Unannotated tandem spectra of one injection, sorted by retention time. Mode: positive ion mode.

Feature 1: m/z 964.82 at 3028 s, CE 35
392.19 100
900.44 67

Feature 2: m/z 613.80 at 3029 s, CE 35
379.04 24
440.95 26
556.39 17
558.33 18
575.03 39
595.26 59
595.99 100
597.38 37
607.14 76

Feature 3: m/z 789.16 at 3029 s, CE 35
527.31 45
543.22 100
636.86 39
734.63 47
771.31 65

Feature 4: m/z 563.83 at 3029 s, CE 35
255.21 28
413.35 80
464.15 36
475.41 41
503.55 36
545.80 100

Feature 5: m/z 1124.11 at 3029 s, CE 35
879.65 100
880.78 86
891.31 27
1069.69 21
1106.56 21

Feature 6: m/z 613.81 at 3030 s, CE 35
264.15 19
415.34 81
420.16 37
473.29 40
537.58 92
571.02 26
571.91 63
583.68 39
586.84 100
595.23 53
614.01 18

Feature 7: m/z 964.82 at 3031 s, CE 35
855.34 30
920.07 8
947.08 100

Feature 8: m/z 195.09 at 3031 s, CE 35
88.85 37
118.89 11
133.15 5
136.83 16
138.02 100
152.99 4
153.90 20
164.83 5
167.27 5
177.27 35

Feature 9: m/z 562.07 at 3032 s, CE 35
518.46 100

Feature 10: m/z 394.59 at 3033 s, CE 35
114.92 6
135.01 4
143.05 6
172.95 18
225.16 14
241.05 13
256.49 5
268.17 14
279.10 6
315.78 5
319.28 16
330.04 5
348.29 13
353.23 14
373.93 34
376.90 100
385.48 15
392.79 9

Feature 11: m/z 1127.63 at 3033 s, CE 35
964.92 100

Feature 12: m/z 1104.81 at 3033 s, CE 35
316.88 24
540.72 23
1007.59 17
1017.33 19
1046.27 100

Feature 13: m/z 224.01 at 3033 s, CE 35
179.76 4
182.97 100
200.81 9
203.58 2
205.85 3
207.06 37
214.56 2

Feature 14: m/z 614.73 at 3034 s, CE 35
164.62 17
309.28 43
496.23 46
534.68 100
572.46 20

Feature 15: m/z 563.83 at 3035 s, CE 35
313.11 16
377.99 20
517.35 100
525.71 62
546.76 34
547.48 21

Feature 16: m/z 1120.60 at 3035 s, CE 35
437.00 100
857.23 86

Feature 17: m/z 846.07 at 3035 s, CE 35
731.45 52
737.01 100
811.00 23
818.72 40
837.12 59

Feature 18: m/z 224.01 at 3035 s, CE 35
177.95 4
182.85 100
196.14 3
206.45 5
207.15 30
224.10 5

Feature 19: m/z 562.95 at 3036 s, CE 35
235.10 27
341.21 100
468.41 96

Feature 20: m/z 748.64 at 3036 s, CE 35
442.63 52
508.96 100
603.48 63

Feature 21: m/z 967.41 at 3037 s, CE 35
635.55 100
788.95 45
853.42 30

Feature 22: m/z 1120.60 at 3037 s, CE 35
401.58 26
875.86 100
890.28 43
1094.00 62

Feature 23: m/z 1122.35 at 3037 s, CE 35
658.19 6
682.12 7
765.93 6
768.48 8
778.14 28
878.13 14
879.34 12
890.37 17
891.12 12
990.12 100
991.41 16
1085.93 16
1100.46 6
1122.26 14

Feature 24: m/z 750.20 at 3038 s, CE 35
546.28 25
565.02 14
596.80 13
706.28 52
709.10 69
714.89 100

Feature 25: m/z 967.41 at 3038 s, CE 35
926.72 34
928.21 38
940.83 100

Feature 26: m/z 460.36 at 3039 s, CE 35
220.00 16
228.21 13
255.39 19
303.31 10
313.23 44
343.26 11
346.94 45
385.84 6
396.18 8
397.12 42
402.37 10
404.35 16
415.34 15
416.11 17
419.24 84
424.71 24
442.46 40
443.30 100

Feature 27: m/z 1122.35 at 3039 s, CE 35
658.26 15
790.15 13
878.41 33
879.04 41
890.35 19
990.15 57
991.28 100

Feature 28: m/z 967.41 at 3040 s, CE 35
334.97 26
380.11 13
574.75 10
755.19 76
857.94 100
931.33 35

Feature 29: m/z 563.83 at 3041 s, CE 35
255.21 22
313.29 37
385.17 20
467.21 13
520.88 35
545.35 83
547.70 100

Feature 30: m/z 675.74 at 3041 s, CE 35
361.23 27
548.15 52
580.88 35
638.93 55
658.16 100

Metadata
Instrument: LTQ-FT (Thermo Fisher Scientific)
Sample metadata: blank or medium control
Dataset: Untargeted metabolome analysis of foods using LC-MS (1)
